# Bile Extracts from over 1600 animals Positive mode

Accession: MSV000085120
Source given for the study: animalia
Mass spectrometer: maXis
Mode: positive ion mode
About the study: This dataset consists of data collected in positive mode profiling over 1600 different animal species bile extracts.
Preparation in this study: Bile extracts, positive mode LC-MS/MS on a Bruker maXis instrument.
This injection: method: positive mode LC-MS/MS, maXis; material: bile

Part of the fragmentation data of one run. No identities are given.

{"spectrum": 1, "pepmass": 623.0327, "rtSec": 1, "mz_values": [269.9384, 289.9438, 291.9407, 292.9239, 329.9572, 331.9528, 333.9472, 351.9592, 353.9565, 393.9682, 395.9640, 413.9793, 415.9734, 455.9892, 457.9849, 475.9928, 477.9875, 478.9877, 540.0069, 541.0077, 558.0175, 623.0322], "intensity_values": [5, 8, 6, 4, 4, 11, 5, 8, 5, 23, 5, 16, 16, 25, 6, 24, 37, 5, 100, 12, 37, 100]}

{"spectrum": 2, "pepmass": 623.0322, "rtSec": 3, "mz_values": [269.9365, 287.9479, 289.9423, 290.9301, 329.9566, 331.9541, 333.9495, 351.9580, 353.9565, 393.9682, 395.9672, 413.9754, 415.9726, 455.9880, 457.9786, 475.9946, 477.9893, 478.9964, 540.0059, 541.0046, 558.0162, 623.0309], "intensity_values": [4, 4, 6, 5, 4, 11, 4, 8, 6, 22, 5, 13, 16, 18, 5, 21, 39, 4, 100, 13, 33, 88]}

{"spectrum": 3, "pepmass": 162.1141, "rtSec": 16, "mz_values": [102.0949, 102.9986, 103.0396, 103.1026, 113.0015, 117.0554, 151.0461, 162.1129], "intensity_values": [100, 5, 70, 4, 6, 7, 4, 48]}

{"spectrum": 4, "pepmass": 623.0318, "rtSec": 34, "mz_values": [125.9933, 269.9385, 287.9475, 289.9448, 291.9362, 331.9518, 351.9578, 353.9571, 373.9643, 393.9706, 395.9638, 413.9741, 415.9680, 455.9850, 457.9818, 475.9917, 477.9872, 478.9825, 540.0059, 541.0102, 558.0166, 623.0317], "intensity_values": [6, 5, 6, 9, 4, 12, 8, 5, 6, 23, 5, 16, 12, 22, 8, 24, 39, 5, 100, 13, 34, 91]}

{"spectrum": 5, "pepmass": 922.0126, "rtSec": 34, "mz_values": [245.0800, 346.0782, 460.0195, 512.0562, 523.4286, 622.0430, 677.9624, 922.0188], "intensity_values": [4, 4, 3, 3, 3, 4, 5, 100]}

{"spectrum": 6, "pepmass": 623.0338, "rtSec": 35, "mz_values": [204.9747, 269.9386, 287.9473, 289.9436, 329.9547, 331.9532, 333.9494, 351.9620, 353.9557, 373.9642, 393.9694, 413.9774, 415.9747, 455.9865, 457.9843, 475.9937, 477.9887, 540.0063, 541.0093, 558.0187, 559.0161, 623.0317], "intensity_values": [5, 6, 7, 9, 5, 12, 6, 12, 6, 5, 23, 17, 15, 26, 8, 28, 46, 100, 13, 38, 5, 84]}

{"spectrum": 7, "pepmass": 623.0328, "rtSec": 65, "mz_values": [125.9926, 287.9468, 289.9447, 291.9424, 311.9488, 331.9547, 333.9473, 351.9586, 353.9589, 393.9702, 395.9669, 413.9767, 415.9703, 455.9863, 457.9829, 475.9937, 477.9889, 478.9897, 540.0057, 541.0043, 558.0193, 623.0312], "intensity_values": [5, 6, 7, 5, 4, 14, 4, 8, 6, 24, 5, 15, 14, 18, 6, 22, 39, 5, 100, 11, 29, 87]}

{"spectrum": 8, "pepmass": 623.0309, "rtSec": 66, "mz_values": [125.9948, 269.9372, 287.9510, 289.9413, 290.9310, 291.9387, 331.9522, 351.9623, 353.9546, 373.9651, 393.9700, 413.9741, 415.9709, 455.9862, 457.9867, 475.9944, 477.9899, 478.9906, 540.0066, 541.0116, 558.0148, 623.0317], "intensity_values": [4, 5, 5, 6, 5, 5, 12, 9, 6, 4, 21, 16, 14, 19, 6, 24, 39, 5, 100, 13, 30, 85]}

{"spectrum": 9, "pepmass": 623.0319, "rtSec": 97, "mz_values": [269.9381, 289.9454, 290.9266, 291.9388, 311.9477, 331.9521, 333.9483, 351.9595, 353.9604, 393.9703, 413.9773, 415.9726, 455.9873, 457.9831, 475.9937, 477.9883, 478.9846, 494.0030, 540.0065, 541.0059, 558.0171, 623.0309], "intensity_values": [4, 6, 5, 5, 5, 12, 4, 10, 6, 23, 15, 16, 18, 6, 21, 35, 4, 4, 100, 11, 34, 80]}

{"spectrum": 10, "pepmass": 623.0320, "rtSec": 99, "mz_values": [125.9932, 287.9496, 289.9432, 329.9593, 331.9508, 333.9478, 351.9577, 353.9586, 393.9694, 395.9668, 413.9756, 415.9730, 455.9890, 457.9832, 475.9949, 477.9872, 478.9911, 540.0060, 541.0073, 558.0142, 559.0174, 623.0325], "intensity_values": [5, 5, 9, 5, 13, 6, 12, 6, 24, 5, 18, 18, 23, 8, 28, 40, 5, 100, 13, 33, 6, 100]}

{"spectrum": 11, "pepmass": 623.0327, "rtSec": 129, "mz_values": [269.9381, 287.9502, 289.9435, 290.9277, 291.9402, 329.9576, 331.9513, 333.9473, 351.9568, 353.9525, 393.9707, 413.9753, 415.9707, 455.9853, 457.9883, 475.9914, 477.9897, 478.9883, 540.0052, 541.0123, 558.0135, 623.0331], "intensity_values": [6, 5, 8, 5, 5, 5, 15, 5, 10, 8, 27, 19, 14, 21, 7, 26, 44, 6, 100, 15, 34, 90]}

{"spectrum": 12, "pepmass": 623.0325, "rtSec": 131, "mz_values": [125.9925, 269.9360, 289.9440, 291.9366, 309.9495, 331.9489, 333.9534, 351.9601, 353.9546, 373.9609, 393.9713, 413.9790, 415.9719, 455.9852, 457.9818, 475.9925, 477.9880, 478.9939, 540.0054, 541.0052, 558.0175, 623.0341], "intensity_values": [5, 6, 8, 5, 5, 10, 5, 9, 6, 6, 24, 14, 15, 21, 6, 22, 39, 6, 100, 13, 35, 90]}

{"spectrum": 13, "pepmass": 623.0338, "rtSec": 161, "mz_values": [289.9427, 290.9268, 291.9437, 292.9231, 311.9515, 329.9516, 331.9555, 351.9571, 353.9598, 393.9690, 413.9777, 415.9738, 455.9881, 457.9780, 475.9946, 477.9877, 478.9904, 540.0064, 541.0140, 558.0150, 559.0207, 623.0316], "intensity_values": [9, 6, 5, 5, 5, 6, 13, 10, 6, 23, 17, 14, 22, 6, 26, 40, 5, 100, 13, 34, 5, 87]}

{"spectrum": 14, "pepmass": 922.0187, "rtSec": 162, "mz_values": [199.0219, 300.9864, 301.0113, 301.0735, 302.0635, 323.0237, 410.1652, 454.8342, 622.0540, 789.9941, 803.1431, 922.0159], "intensity_values": [3, 4, 5, 94, 12, 3, 3, 3, 4, 9, 3, 100]}

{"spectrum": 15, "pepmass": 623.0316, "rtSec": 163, "mz_values": [269.9329, 287.9484, 289.9445, 291.9381, 329.9599, 331.9527, 351.9626, 353.9571, 391.9782, 393.9683, 413.9759, 415.9719, 455.9875, 457.9832, 475.9940, 477.9884, 478.9910, 540.0075, 541.0121, 558.0175, 559.0215, 623.0320], "intensity_values": [5, 6, 6, 6, 5, 12, 9, 7, 5, 23, 18, 17, 17, 8, 25, 41, 8, 100, 10, 36, 5, 94]}

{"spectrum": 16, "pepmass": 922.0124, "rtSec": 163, "mz_values": [301.0110, 301.0668, 302.0647, 431.0847, 641.0462, 662.1121, 674.0775, 705.6703, 789.9686, 902.9948, 922.0165], "intensity_values": [3, 26, 5, 3, 3, 3, 3, 3, 6, 3, 100]}

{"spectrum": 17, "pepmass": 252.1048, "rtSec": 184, "mz_values": [151.0843, 160.0657, 165.0605, 167.0679, 167.0893, 181.0673, 183.0138, 192.0681, 195.1110, 206.0605, 206.0959, 207.1083, 208.1060, 209.1137, 212.1395, 234.0562, 239.0934, 250.0345, 250.1479, 252.1045], "intensity_values": [4, 4, 4, 5, 4, 5, 4, 4, 8, 4, 4, 6, 11, 11, 4, 7, 9, 5, 5, 100]}

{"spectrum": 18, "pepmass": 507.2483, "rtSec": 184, "mz_values": [149.1017, 189.1224, 192.0356, 233.1565, 234.0974, 248.0805, 259.0623, 282.1488, 320.2302, 321.2406, 338.2482, 339.2525, 340.2229, 364.2055, 382.2213, 382.2411, 414.1365, 434.9105, 436.1513, 487.2148, 505.1896, 507.2526], "intensity_values": [8, 5, 7, 5, 5, 6, 5, 10, 8, 5, 100, 28, 6, 5, 8, 13, 9, 5, 6, 5, 5, 40]}

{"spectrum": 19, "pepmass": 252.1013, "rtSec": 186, "mz_values": [100.9706, 152.0574, 173.1013, 191.0703, 192.0777, 193.0922, 207.1083, 208.0619, 208.1169, 209.1176, 215.0318, 217.0849, 233.1792, 239.0983, 250.0870, 252.1022], "intensity_values": [5, 6, 6, 6, 7, 8, 5, 7, 17, 20, 7, 5, 5, 16, 7, 100]}

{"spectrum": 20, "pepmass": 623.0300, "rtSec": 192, "mz_values": [269.9422, 287.9494, 289.9448, 329.9593, 331.9541, 333.9453, 351.9615, 353.9572, 373.9659, 393.9714, 395.9667, 413.9784, 415.9739, 455.9888, 457.9853, 475.9918, 477.9907, 478.9919, 540.0059, 541.0101, 558.0181, 623.0342], "intensity_values": [5, 6, 7, 5, 13, 5, 9, 5, 4, 23, 4, 15, 12, 19, 6, 25, 35, 4, 100, 9, 32, 79]}

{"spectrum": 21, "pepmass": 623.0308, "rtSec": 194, "mz_values": [245.9389, 287.9492, 289.9435, 291.9392, 309.9495, 331.9528, 351.9572, 353.9502, 373.9633, 393.9708, 413.9795, 415.9725, 455.9876, 457.9876, 475.9934, 477.9896, 478.9877, 540.0053, 541.0121, 558.0178, 559.0215, 623.0308], "intensity_values": [4, 5, 6, 5, 5, 15, 9, 4, 5, 27, 17, 15, 21, 7, 26, 40, 5, 100, 13, 35, 5, 90]}

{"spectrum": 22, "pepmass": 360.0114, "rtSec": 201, "mz_values": [121.0963, 123.0855, 148.0007, 179.0884, 232.0796, 233.0621, 235.0788, 236.0808, 237.0830, 238.1037, 277.1324, 280.1392, 287.1279, 341.1539, 354.9226, 358.2446], "intensity_values": [6, 6, 6, 8, 6, 12, 100, 22, 6, 6, 7, 7, 5, 6, 6, 7]}

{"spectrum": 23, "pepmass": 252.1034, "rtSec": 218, "mz_values": [126.1288, 148.8200, 165.0806, 177.0607, 181.0678, 187.0428, 193.0944, 194.0671, 204.0811, 205.1018, 206.1016, 208.1157, 209.1160, 210.1338, 232.1154, 237.0756, 238.1105, 239.0950, 250.1161, 250.1452, 252.0999], "intensity_values": [6, 6, 6, 5, 7, 5, 21, 8, 9, 6, 7, 29, 11, 6, 6, 7, 7, 8, 6, 6, 100]}

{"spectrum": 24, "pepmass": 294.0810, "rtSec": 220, "mz_values": [111.1119, 115.0522, 116.0740, 141.0739, 142.0865, 143.0757, 159.0830, 161.0970, 166.0727, 169.0665, 170.0781, 181.9778, 215.9625, 225.1159, 248.1105, 264.0792, 277.1095, 278.0767, 278.1098, 279.0791, 292.0771, 292.1408], "intensity_values": [3, 3, 3, 21, 3, 3, 5, 5, 3, 100, 12, 4, 4, 3, 4, 3, 6, 3, 3, 4, 3, 8]}

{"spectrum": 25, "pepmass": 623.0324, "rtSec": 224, "mz_values": [287.9488, 289.9420, 290.9303, 309.9536, 329.9584, 331.9508, 333.9498, 351.9577, 393.9703, 395.9650, 413.9748, 415.9706, 455.9849, 457.9787, 475.9928, 477.9892, 478.9883, 540.0049, 541.0058, 558.0186, 559.0226, 623.0318], "intensity_values": [5, 6, 7, 6, 5, 15, 5, 8, 26, 6, 15, 16, 24, 7, 24, 42, 5, 100, 12, 36, 6, 90]}

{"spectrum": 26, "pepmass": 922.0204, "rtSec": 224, "mz_values": [208.0441, 232.1309, 255.0905, 265.1436, 292.1362, 304.1155, 315.1369, 380.1756, 389.2213, 393.1677, 396.1709, 481.0410, 572.1560, 572.2286, 574.2408, 584.1562, 588.1955, 644.0175, 790.0134, 837.8312, 922.0115], "intensity_values": [3, 3, 3, 3, 3, 3, 3, 3, 3, 4, 3, 4, 3, 11, 4, 3, 4, 3, 5, 3, 100]}

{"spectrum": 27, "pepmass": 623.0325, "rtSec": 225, "mz_values": [125.9949, 269.9376, 287.9499, 289.9427, 331.9546, 333.9569, 351.9577, 353.9604, 373.9676, 393.9709, 395.9661, 413.9758, 415.9731, 455.9894, 457.9813, 475.9932, 477.9892, 478.9880, 540.0065, 541.0078, 558.0214, 623.0330], "intensity_values": [4, 5, 5, 8, 14, 4, 10, 6, 5, 19, 5, 15, 16, 20, 8, 21, 39, 6, 100, 15, 34, 89]}

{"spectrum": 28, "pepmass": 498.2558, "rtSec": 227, "mz_values": [126.0254, 145.1004, 157.1036, 159.1221, 183.1178, 185.1363, 199.1415, 208.0634, 209.1339, 210.1382, 211.1499, 213.1669, 227.1452, 227.1795, 319.2061, 320.2043, 337.2159, 337.2494, 338.2201, 355.2258, 462.2392, 462.2655], "intensity_values": [29, 13, 12, 14, 14, 12, 13, 20, 100, 18, 12, 19, 23, 12, 53, 12, 51, 38, 16, 27, 23, 20]}

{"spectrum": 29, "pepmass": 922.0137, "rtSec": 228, "mz_values": [225.1346, 319.2484, 337.2510, 386.0865, 406.1252, 407.1213, 462.1955, 462.2664, 463.2707, 464.2673, 480.2897, 498.2928, 516.2990, 538.2545, 538.2880, 622.0121, 789.9786, 922.0118], "intensity_values": [3, 3, 4, 3, 2, 3, 3, 14, 5, 4, 4, 5, 5, 3, 5, 4, 5, 100]}

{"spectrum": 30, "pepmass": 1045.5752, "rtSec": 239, "mz_values": [335.2368, 336.2372, 460.2504, 461.2511, 462.2603, 478.1823, 478.2614, 479.2661, 480.2567, 496.2704, 497.2742, 498.2730, 514.2816, 515.2816, 516.2832, 532.2922, 533.3002, 534.2795, 536.2656, 537.2704, 538.2689, 1045.5747], "intensity_values": [30, 7, 69, 21, 14, 9, 100, 29, 10, 80, 23, 8, 68, 22, 7, 76, 19, 6, 51, 10, 6, 5]}

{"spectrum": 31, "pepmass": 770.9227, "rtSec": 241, "mz_values": [126.0230, 208.0646, 253.1566, 317.2264, 335.2369, 336.2455, 353.2411, 354.2526, 371.2569, 378.1691, 460.2480, 461.2542, 462.2638, 478.2604, 479.2653, 480.2599, 496.2714, 497.2741, 498.2731, 514.2829, 515.2840, 516.2812], "intensity_values": [3, 3, 3, 3, 27, 7, 11, 3, 4, 3, 33, 9, 6, 57, 18, 7, 100, 34, 9, 49, 16, 3]}

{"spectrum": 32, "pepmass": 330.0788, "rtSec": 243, "mz_values": [121.1091, 153.0733, 155.0778, 169.0611, 176.0669, 177.0719, 178.0775, 181.0701, 203.0430, 205.0663, 206.0344, 206.0708, 207.0628, 215.0267, 226.1248, 252.0413, 281.9235, 328.0872, 328.2175], "intensity_values": [2, 3, 2, 2, 6, 46, 5, 2, 3, 100, 3, 18, 3, 3, 3, 2, 2, 3, 2]}

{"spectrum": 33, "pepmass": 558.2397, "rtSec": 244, "mz_values": [126.0262, 128.0220, 148.0098, 208.0621, 211.0790, 225.1669, 237.1649, 239.1832, 317.2213, 335.2369, 358.1114, 381.2797, 519.2265, 522.2020, 523.2203, 537.2092, 539.2539, 540.2347, 541.2426, 555.2621, 556.2470, 558.2460], "intensity_values": [7, 8, 16, 5, 5, 6, 7, 5, 8, 10, 5, 5, 6, 11, 11, 6, 5, 7, 9, 5, 8, 100]}

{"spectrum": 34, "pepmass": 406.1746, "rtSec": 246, "mz_values": [141.0753, 145.0991, 147.0855, 159.1187, 160.0891, 167.0875, 169.0672, 170.0704, 189.0358, 195.1220, 198.1375, 203.1172, 213.1592, 222.0995, 238.1246, 267.1797, 268.1130, 279.1143, 281.1865, 292.1301, 296.0980, 305.1156], "intensity_values": [15, 5, 6, 6, 7, 4, 100, 15, 7, 4, 5, 4, 4, 4, 5, 4, 4, 4, 4, 4, 4, 4]}

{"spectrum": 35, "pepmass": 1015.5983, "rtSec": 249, "mz_values": [126.0248, 319.2377, 337.2508, 338.2542, 462.2651, 463.2689, 464.2711, 465.2841, 480.2757, 481.2805, 482.2764, 498.2879, 499.2884, 516.2986], "intensity_values": [3, 2, 15, 4, 100, 30, 12, 2, 37, 9, 3, 18, 5, 7]}

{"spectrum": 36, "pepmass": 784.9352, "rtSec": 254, "mz_values": [337.2500, 338.2523, 413.2648, 462.2649, 463.2686, 464.2705, 480.2754, 481.2785, 482.2770, 484.2349, 498.2849, 499.2892, 502.2654, 503.2645, 516.2975, 517.2969, 520.2714, 521.2751, 538.1488, 538.2805, 539.2829, 540.2813], "intensity_values": [17, 5, 8, 96, 26, 8, 42, 14, 4, 5, 20, 6, 6, 4, 9, 4, 22, 7, 3, 100, 30, 9]}

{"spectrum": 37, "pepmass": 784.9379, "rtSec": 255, "mz_values": [319.2407, 337.2502, 338.2546, 395.2483, 413.2640, 462.2668, 463.2704, 464.2632, 480.2757, 481.2760, 482.2769, 484.2484, 498.2868, 499.2856, 502.2572, 516.2958, 517.2958, 520.2732, 521.2779, 538.2800, 539.2841, 540.2822], "intensity_values": [3, 17, 5, 5, 7, 96, 24, 9, 45, 13, 6, 5, 21, 5, 7, 12, 4, 21, 7, 100, 32, 11]}

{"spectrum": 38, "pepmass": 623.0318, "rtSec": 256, "mz_values": [269.9361, 287.9512, 289.9427, 331.9520, 333.9483, 351.9585, 353.9575, 373.9625, 393.9700, 395.9688, 413.9745, 415.9723, 455.9876, 457.9839, 475.9933, 477.9897, 478.9879, 540.0048, 541.0083, 558.0154, 559.0192, 623.0311], "intensity_values": [4, 5, 9, 13, 5, 11, 5, 4, 22, 4, 15, 14, 20, 6, 22, 37, 5, 100, 12, 33, 5, 92]}

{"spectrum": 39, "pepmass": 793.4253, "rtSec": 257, "mz_values": [208.0658, 337.2490, 462.2668, 463.2654, 464.2696, 465.2664, 480.2765, 481.2766, 482.2823, 498.2352, 498.2892, 500.2139, 501.2185, 502.2617, 516.2938, 518.2248, 520.2743, 538.2819, 539.2816, 554.2437, 560.2623, 561.2703], "intensity_values": [5, 22, 100, 30, 8, 5, 39, 12, 6, 5, 18, 10, 6, 7, 14, 4, 12, 35, 13, 5, 12, 5]}

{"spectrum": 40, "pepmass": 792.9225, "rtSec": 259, "mz_values": [337.2542, 338.2602, 413.2607, 462.2673, 463.2697, 464.2607, 480.2773, 481.2778, 482.2798, 498.2240, 498.2915, 499.2993, 500.2116, 516.3018, 517.2982, 518.2095, 518.2440, 520.2653, 538.2834, 539.2816, 554.2457, 560.2605], "intensity_values": [26, 10, 4, 100, 19, 9, 33, 10, 4, 4, 15, 4, 10, 15, 6, 4, 4, 18, 30, 10, 5, 19]}

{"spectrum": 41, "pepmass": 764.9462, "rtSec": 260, "mz_values": [126.0226, 148.0071, 208.0649, 319.2369, 337.2509, 338.2612, 462.2643, 463.2687, 464.2632, 480.2753, 481.2814, 482.2841, 498.2835, 499.2876, 500.2826, 516.2983, 517.2948, 520.2731, 521.2734, 522.2604, 538.2817, 554.2543], "intensity_values": [5, 3, 3, 3, 24, 5, 100, 28, 8, 63, 19, 6, 29, 7, 3, 12, 3, 39, 13, 4, 4, 2]}

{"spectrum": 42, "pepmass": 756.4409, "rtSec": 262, "mz_values": [126.0224, 208.0611, 337.2524, 338.2528, 355.2609, 462.2652, 463.2741, 464.2691, 465.2885, 480.2739, 481.2798, 482.2668, 483.2756, 498.1989, 498.2906, 499.2942, 500.2523, 516.2991, 520.2679, 521.2776], "intensity_values": [7, 2, 20, 3, 11, 72, 24, 8, 2, 100, 33, 6, 5, 3, 38, 13, 3, 5, 20, 6]}

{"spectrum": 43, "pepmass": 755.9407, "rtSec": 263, "mz_values": [126.0247, 148.0098, 337.2496, 338.2583, 355.2563, 356.2611, 462.2668, 463.2727, 464.2730, 480.2762, 481.2768, 482.2178, 482.2804, 498.2831, 499.2864, 500.2896, 502.2694, 516.3079, 520.2714, 521.2660], "intensity_values": [7, 2, 14, 4, 5, 2, 53, 17, 8, 100, 27, 3, 8, 36, 11, 5, 2, 4, 26, 4]}

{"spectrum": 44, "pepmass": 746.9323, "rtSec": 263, "mz_values": [126.0221, 319.2394, 337.2469, 355.2642, 356.2659, 462.2629, 463.2780, 464.2623, 464.2856, 480.1273, 480.2768, 481.2817, 482.2796, 483.2782, 498.2126, 498.2858, 499.2910, 500.2913], "intensity_values": [14, 3, 7, 12, 2, 13, 3, 2, 3, 2, 100, 28, 11, 3, 3, 30, 9, 3]}

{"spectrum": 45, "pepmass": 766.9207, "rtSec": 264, "mz_values": [126.0227, 148.0058, 208.0703, 337.2484, 338.2549, 355.2688, 462.2663, 463.1968, 463.2747, 464.2657, 480.2792, 481.2786, 482.2809, 498.2885, 499.2843, 502.2525, 516.3152, 517.2773, 520.2706, 521.2700, 522.2678, 538.2758], "intensity_values": [11, 11, 5, 17, 5, 3, 88, 5, 28, 10, 78, 26, 10, 32, 9, 3, 6, 4, 100, 31, 10, 8]}

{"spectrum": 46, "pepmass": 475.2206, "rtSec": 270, "mz_values": [119.0838, 126.0251, 147.1100, 157.0658, 157.1065, 159.0681, 159.1204, 169.0662, 170.0700, 171.0716, 175.0252, 175.0782, 176.0743, 179.0973, 183.1147, 193.0984, 197.1375, 208.0633, 297.2133, 335.2366, 432.0829, 460.2654], "intensity_values": [5, 22, 6, 20, 5, 5, 5, 100, 7, 5, 9, 89, 8, 5, 6, 5, 9, 12, 5, 11, 5, 5]}

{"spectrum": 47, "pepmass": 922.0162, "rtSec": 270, "mz_values": [126.0259, 185.1333, 233.0926, 337.2402, 337.2625, 338.2387, 371.2514, 423.2530, 462.2649, 463.2464, 463.2787, 464.2878, 465.2553, 465.2938, 466.2805, 480.2835, 482.2882, 502.2552, 518.2693, 520.3176, 538.3275, 922.0122], "intensity_values": [11, 4, 5, 4, 4, 4, 14, 4, 35, 4, 5, 39, 12, 7, 6, 10, 7, 5, 5, 6, 5, 100]}

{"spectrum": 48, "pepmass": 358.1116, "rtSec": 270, "mz_values": [173.0979, 190.0756, 192.0932, 205.1016, 206.1013, 207.1165, 209.0914, 233.0963, 234.1005, 235.1083, 236.1170], "intensity_values": [3, 10, 2, 24, 4, 4, 2, 100, 20, 18, 3]}

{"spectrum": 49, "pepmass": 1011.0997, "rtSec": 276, "mz_values": [462.2700, 464.2814, 465.2841, 466.2796, 480.2698, 482.2928, 483.2934, 484.2987, 486.2686, 498.2900, 500.3038, 501.3089, 504.2730, 505.2689, 516.3055, 522.2850, 523.2863, 524.2860, 999.6053, 1000.5916, 1001.5715, 1001.6146], "intensity_values": [6, 100, 30, 11, 4, 44, 13, 3, 3, 6, 17, 5, 8, 4, 4, 93, 30, 10, 9, 6, 2, 3]}

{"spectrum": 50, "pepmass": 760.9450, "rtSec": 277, "mz_values": [148.0043, 208.0655, 339.2708, 464.2814, 465.2857, 466.2807, 482.2902, 483.3000, 486.2654, 487.2668, 488.2662, 500.3017, 504.2764, 505.2774, 522.2853, 523.2164, 523.2884, 524.2904], "intensity_values": [3, 2, 4, 100, 32, 9, 14, 4, 21, 7, 3, 3, 24, 9, 57, 2, 14, 6]}

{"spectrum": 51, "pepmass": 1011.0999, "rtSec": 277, "mz_values": [462.2667, 464.2815, 465.2815, 466.2805, 480.2766, 482.2926, 483.2966, 484.3008, 486.2610, 498.2771, 500.3025, 501.3017, 504.2744, 505.2796, 516.2964, 522.2857, 523.2882, 524.2845, 525.2887, 999.6005, 1000.6079, 1001.6224], "intensity_values": [4, 100, 28, 9, 6, 46, 12, 5, 4, 4, 17, 6, 12, 2, 5, 95, 32, 10, 3, 9, 6, 3]}

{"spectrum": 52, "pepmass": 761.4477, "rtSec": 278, "mz_values": [148.0051, 339.2662, 464.2812, 465.2834, 466.2835, 467.2904, 482.2930, 483.2937, 486.2653, 487.2709, 488.2685, 500.3022, 504.2764, 505.2784, 506.2743, 522.2852, 523.2884, 524.2858], "intensity_values": [3, 3, 100, 32, 11, 2, 13, 5, 25, 9, 3, 3, 28, 9, 3, 56, 19, 5]}

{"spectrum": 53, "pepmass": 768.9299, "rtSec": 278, "mz_values": [126.0250, 148.0078, 201.1673, 208.0588, 321.2516, 339.2678, 464.2816, 465.2850, 466.2839, 467.2681, 482.2962, 483.2940, 486.2657, 500.3071, 502.2137, 504.2749, 505.2771, 522.2838, 523.2885, 524.2818, 538.2687, 544.2713], "intensity_values": [3, 3, 4, 3, 2, 6, 100, 31, 13, 2, 7, 3, 9, 3, 3, 14, 5, 32, 10, 3, 4, 3]}

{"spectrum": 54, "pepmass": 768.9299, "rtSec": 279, "mz_values": [201.1633, 208.0635, 339.2655, 462.2628, 464.2811, 465.2859, 466.2818, 482.2901, 486.2613, 487.2592, 500.3003, 502.2333, 503.2370, 504.2714, 505.2773, 520.2335, 522.2863, 523.2865, 524.2864, 544.2697], "intensity_values": [3, 2, 7, 3, 100, 31, 10, 9, 11, 3, 2, 5, 3, 14, 4, 2, 42, 7, 3, 3]}

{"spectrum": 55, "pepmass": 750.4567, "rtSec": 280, "mz_values": [201.1628, 339.2605, 464.2808, 465.2836, 466.2817, 467.2872, 482.2953, 483.2958], "intensity_values": [2, 3, 100, 32, 10, 2, 11, 3]}

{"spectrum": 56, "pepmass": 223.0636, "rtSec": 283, "mz_values": [102.9306, 165.0715, 167.0683, 170.0409, 179.0892, 180.0999, 181.0787, 190.9726, 191.0072, 191.0685, 193.0611, 193.1002, 195.0857, 196.0408, 196.0862, 206.0760, 206.1084, 207.0267, 207.1056, 209.0294, 209.0943, 210.1009], "intensity_values": [28, 32, 35, 29, 29, 31, 43, 30, 49, 50, 46, 35, 39, 32, 77, 29, 39, 65, 100, 68, 44, 41]}

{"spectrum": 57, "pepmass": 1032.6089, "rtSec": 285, "mz_values": [339.2630, 464.1685, 464.2810, 465.2365, 465.2848, 466.2872, 482.2913, 483.2956, 484.2929, 500.3054, 501.3035, 504.2777, 505.2724, 520.3078, 522.2836, 523.2837, 524.2798, 538.2645, 544.2680, 545.2658, 965.5099, 1019.5497], "intensity_values": [4, 4, 100, 6, 35, 9, 24, 5, 4, 19, 8, 13, 3, 4, 20, 4, 3, 3, 10, 5, 8, 3]}

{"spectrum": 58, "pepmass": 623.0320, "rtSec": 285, "mz_values": [125.9931, 289.9424, 290.9292, 291.9398, 311.9482, 331.9530, 351.9614, 353.9572, 393.9705, 395.9662, 413.9782, 415.9733, 455.9863, 457.9834, 475.9935, 477.9906, 478.9817, 540.0060, 541.0103, 558.0168, 559.0220, 623.0336], "intensity_values": [4, 6, 6, 4, 5, 12, 9, 6, 23, 4, 16, 14, 21, 6, 22, 43, 5, 100, 12, 35, 4, 96]}

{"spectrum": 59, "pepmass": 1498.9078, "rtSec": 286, "mz_values": [464.2801, 465.2820, 466.2768, 482.2924, 483.2907, 484.2954, 500.1966, 500.3026, 501.3067, 502.3064, 522.2841, 999.3057, 999.6027, 1000.3851, 1000.6103, 1001.6014, 1002.6050, 1021.5812], "intensity_values": [25, 8, 2, 28, 9, 4, 7, 100, 29, 11, 4, 2, 85, 2, 54, 20, 10, 2]}

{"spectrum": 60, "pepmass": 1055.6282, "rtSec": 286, "mz_values": [248.0943, 249.0991, 271.2052, 272.2089, 464.1965, 464.2819, 465.2842, 466.2875, 482.2906, 483.2928, 500.3021, 502.2152, 502.2961, 503.3103, 505.2858, 518.1942, 520.3100, 521.3086, 522.2936, 538.2586, 538.3177, 544.2703], "intensity_values": [29, 5, 9, 6, 6, 100, 31, 6, 18, 8, 15, 6, 39, 8, 5, 5, 75, 23, 19, 6, 11, 7]}

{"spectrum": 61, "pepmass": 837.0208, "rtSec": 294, "mz_values": [253.1948, 379.2978, 380.2966, 464.2862, 504.3151, 505.3171, 506.3179, 522.3243, 523.3265, 524.3208, 540.3381, 541.3363, 562.3190, 580.3277], "intensity_values": [2, 7, 2, 2, 52, 22, 7, 100, 33, 9, 7, 3, 2, 5]}

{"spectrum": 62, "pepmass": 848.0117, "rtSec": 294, "mz_values": [379.3017, 504.3150, 505.2445, 505.3210, 506.3116, 507.3188, 522.1973, 522.3223, 523.3288, 524.3209, 526.3044, 540.3310, 541.3398, 544.2847, 558.3381, 562.3163, 563.3155, 564.3276, 580.3257, 581.3303, 582.3309, 602.3127], "intensity_values": [8, 62, 6, 19, 10, 5, 5, 100, 37, 12, 7, 12, 7, 8, 4, 30, 11, 6, 76, 30, 8, 6]}

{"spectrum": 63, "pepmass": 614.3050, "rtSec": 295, "mz_values": [173.1440, 504.3085, 522.3194, 558.2207, 559.2237, 560.2620, 571.1851, 571.2478, 572.2335, 572.2683, 576.2435, 577.2419, 589.2719, 590.2814, 591.2734, 594.2593, 596.2688, 596.2994, 597.2616, 597.3021, 612.2505, 614.2991], "intensity_values": [5, 20, 11, 15, 6, 5, 10, 14, 7, 5, 32, 8, 19, 8, 6, 14, 11, 12, 5, 7, 17, 100]}
